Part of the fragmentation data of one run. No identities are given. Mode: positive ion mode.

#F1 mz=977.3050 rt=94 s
240.0782 2
339.1147 2
576.1138 2
603.9954 2
654.2026 2
863.6370 2
882.0402 11
906.0025 2
931.2217 3
932.2837 2
960.3228 2
977.2999 100

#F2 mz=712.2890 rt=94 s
99.0407 2
145.0505 2
244.1518 23
244.1703 19
245.1621 4
406.1697 3
406.2009 100
406.2174 97
407.2120 31
417.9624 2
487.5724 2
491.1071 2
512.1670 4
523.1666 3
532.2281 2
550.0950 2
550.1149 4
550.2485 10
550.2620 3
552.1774 3
661.1445 3
694.3179 2

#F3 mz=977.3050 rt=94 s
385.1179 4
504.0470 3
551.1500 6
650.1909 5
668.1085 4
815.2204 4
853.2029 5
888.2782 3
932.2007 3
977.3166 100

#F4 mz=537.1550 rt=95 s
167.0962 95
232.1507 34
268.0778 34
289.9991 31
309.1213 39
345.0709 83
444.1558 31
452.9781 31
491.1618 58
505.1575 32
519.1562 100
519.1909 44
520.1779 83

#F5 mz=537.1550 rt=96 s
100.1100 63
145.0544 80
232.1180 46
244.0823 51
289.0067 61
343.1090 46
349.0133 44
375.0183 44
375.0847 85
375.1769 44
381.0624 49
420.1461 51
491.1278 78
505.1650 80
519.1656 100
520.1730 66

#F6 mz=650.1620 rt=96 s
127.0461 11
146.0510 8
157.0582 8
261.0331 8
263.0596 25
326.0708 27
326.0836 31
335.0783 100
337.0844 10
344.0839 10
479.1138 18
479.1300 27
480.1192 9
488.1197 40
489.1277 11
523.0836 8
525.1078 9
561.1564 12
641.1695 55
641.1913 11
641.6782 75
642.1778 47

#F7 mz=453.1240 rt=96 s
97.0321 23
153.0590 21
174.0369 12
185.0448 24
200.9845 13
226.1978 15
239.9591 22
256.1136 13
274.0655 12
291.0978 100
309.0126 15
319.1017 51
319.1178 25
353.7177 19
423.1432 30
424.1404 19
453.1191 55

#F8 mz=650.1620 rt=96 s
163.0514 6
173.0437 15
271.0813 7
326.0710 81
326.0862 17
335.0791 100
336.0855 10
344.0827 16
345.0509 6
416.1069 6
479.1187 27
479.1389 26
480.1213 11
488.1302 50
488.6524 12
524.0756 8
551.8817 13
560.1498 20
641.1688 85
641.6718 62
642.6831 15
642.6994 13

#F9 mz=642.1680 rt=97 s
159.0741 10
205.0902 7
259.0426 7
271.0796 7
315.1284 7
318.0983 8
321.1289 11
326.0739 37
326.0889 7
335.0813 18
336.0856 100
337.0953 7
408.1089 16
467.0723 7
471.1285 26
473.1825 7
479.1167 44
480.1273 11
489.1368 88
491.1318 11
553.1760 10
633.2024 10

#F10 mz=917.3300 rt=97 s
109.0311 4
145.0539 9
195.0604 4
287.1278 29
307.1115 5
311.9273 4
449.1825 76
450.1714 16
451.1435 9
457.2366 4
494.1334 8
522.1218 5
593.2307 13
611.1894 7
611.2316 38
612.2282 20
755.2729 46
756.2727 13
798.8438 5
841.6259 4
908.7457 4
917.3267 100

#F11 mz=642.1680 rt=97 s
97.0310 7
195.0718 5
237.0612 7
254.0378 7
308.1087 6
310.3329 5
318.0922 4
326.0663 14
326.0838 50
327.0807 6
327.0984 8
336.0894 100
471.1320 12
475.1185 6
479.1288 9
480.1390 10
481.1592 7
489.1377 29
490.1434 4
552.1688 5
633.1921 12
642.1656 9

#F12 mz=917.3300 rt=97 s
254.0808 3
287.1203 23
287.1322 12
307.1034 12
309.7458 3
449.1784 100
450.1750 7
451.1480 6
505.3176 6
593.2126 8
594.2271 5
611.2210 23
611.2424 25
611.6064 4
612.2307 8
622.2969 7
755.2750 17
756.2701 5
758.2465 4
759.0971 3
763.6558 5
917.3302 91

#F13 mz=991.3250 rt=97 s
157.0502 3
383.0721 3
441.1615 6
589.1593 4
630.0888 3
685.2111 4
717.2007 3
972.4174 3
973.3012 3
983.7564 5
991.3196 100

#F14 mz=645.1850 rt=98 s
69.0311 6
127.0398 9
293.1039 5
320.1341 6
349.1219 7
382.1122 5
405.6860 6
519.0646 5
627.2787 7
635.1849 7
636.1942 5
645.1912 100

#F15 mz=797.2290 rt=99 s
140.0676 12
140.0735 4
253.0727 5
338.0155 3
347.1079 8
454.1617 7
469.1710 3
493.1716 2
498.1783 5
514.3912 4
541.1883 3
600.1285 3
612.2264 3
637.1147 3
644.1825 3
646.2460 4
653.1863 3
654.1172 3
681.2077 5
763.0123 3
780.2610 2
797.2323 100

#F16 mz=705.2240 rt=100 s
130.0369 5
132.0476 6
163.0672 4
175.0740 5
331.0765 11
399.1482 8
428.1911 5
495.9970 8
526.9707 5
542.6727 5
565.0970 5
589.7057 9
659.1182 7
705.2322 100

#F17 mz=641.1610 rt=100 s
127.0400 10
127.0486 23
140.0743 10
159.0637 8
173.0401 11
173.0934 10
254.0616 17
255.0732 7
263.0575 13
286.1069 8
289.1007 9
289.2197 7
327.1085 22
335.0822 100
335.1509 7
479.1247 16
480.1420 10
481.1238 8
488.1357 54
507.1156 16
633.1695 8
641.1629 27

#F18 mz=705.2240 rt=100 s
266.1318 3
289.1023 4
347.0834 4
399.1343 6
425.1317 3
428.1989 5
468.0663 5
526.2040 3
610.6208 3
632.6964 4
705.2323 100

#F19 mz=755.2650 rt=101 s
233.0941 5
235.0624 9
269.1196 8
273.9959 8
287.1252 46
307.1093 12
331.9280 6
432.1779 5
449.1744 100
449.2058 5
450.1908 42
489.0592 6
506.0999 7
535.1268 7
580.6484 6
588.6362 5
594.2379 5
609.1492 6
611.2324 37
612.2384 13
643.1785 5
738.2593 11

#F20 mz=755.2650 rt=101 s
81.0384 7
140.0770 11
269.1129 7
287.1248 94
287.1511 17
288.1270 27
289.1058 9
378.2870 9
397.1256 9
431.1659 12
449.1652 35
449.1843 100
557.1677 9
593.1968 11
593.2182 14
611.2220 16
612.2307 7
641.1705 7
673.1929 15
688.1722 8
709.0536 8
755.2667 44

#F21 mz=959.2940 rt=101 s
347.0821 2
459.1595 2
721.6622 2
806.2020 2
843.2700 6
843.3013 3
888.0712 2
914.9278 2
925.1296 4
949.7955 8
959.2845 100

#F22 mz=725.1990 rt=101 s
163.0588 9
256.0482 8
329.0871 11
329.0972 13
361.0148 6
420.0303 9
528.9320 14
563.1413 9
579.8179 7
635.1606 7
636.1856 8
653.5628 7
659.0063 14
687.2363 6
703.1252 7
725.2020 100

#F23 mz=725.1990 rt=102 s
100.1160 4
127.0461 6
145.0530 5
179.0388 4
281.0524 4
347.1093 4
396.4276 4
418.1369 3
419.1000 5
509.1593 13
514.1366 6
627.1038 4
670.0305 6
681.2490 5
708.1820 4
725.2095 100

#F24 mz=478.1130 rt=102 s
110.0553 6
158.9910 9
163.0502 25
173.0945 11
176.0344 7
199.0468 8
225.0132 8
228.9644 15
244.0644 44
245.0591 11
245.0702 6
284.0836 9
315.1253 7
325.0669 6
325.0913 100
326.0835 8
326.1044 14
368.0962 6
390.1004 6
401.9342 6
425.1199 6
469.1065 6

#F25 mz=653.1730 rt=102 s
130.0517 37
140.0714 78
167.0900 43
185.0867 76
187.0701 37
211.0649 44
289.1086 44
329.0054 37
330.0917 35
350.0678 46
365.1193 100
367.1366 37
410.0545 41
468.1439 87
493.1282 46
500.1385 68
506.9023 39
520.0732 39
531.0267 41
619.1986 50
635.1700 37
645.1896 50

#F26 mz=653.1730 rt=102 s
91.0417 30
109.0279 18
112.8856 20
127.0499 18
145.0544 20
151.0536 18
185.0931 100
205.0843 24
237.0634 33
241.0329 18
282.0308 24
301.0582 21
347.0883 19
348.1010 25
363.8509 18
372.1132 21
491.5927 21
501.6556 32
636.1716 19
643.6741 47
644.6649 48
644.6851 36

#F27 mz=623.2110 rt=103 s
123.9481 10
172.1312 5
221.0877 5
299.1249 100
300.1134 4
300.1342 4
305.1350 5
461.1227 4
461.1696 53
461.2031 4
462.1824 26
511.0620 5
588.1822 6
591.6500 5
592.1899 5

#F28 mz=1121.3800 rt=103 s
660.8257 88
907.8004 88
1105.2865 83
1106.3894 100

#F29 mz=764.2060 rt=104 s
146.0544 7
271.0789 6
401.1002 6
430.0747 5
440.5385 7
458.1427 8
535.1268 11
536.1153 6
543.1273 18
633.2031 7
687.1490 7
696.1569 19
710.1992 7
764.2148 100

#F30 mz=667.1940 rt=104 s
144.0776 6
157.9584 6
314.0002 5
326.0266 5
329.0766 5
329.9192 6
383.0428 9
415.0016 5
428.1502 7
470.0908 7
500.0723 6
506.0756 7
509.1425 12
510.1634 5
513.6555 5
523.5522 5
667.1997 100

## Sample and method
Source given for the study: cover crops
Preparation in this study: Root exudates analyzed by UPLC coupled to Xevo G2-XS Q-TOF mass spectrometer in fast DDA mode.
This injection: material: root exudate
Title: CoverCrop RootExudates LCMS/MS DDA
MassIVE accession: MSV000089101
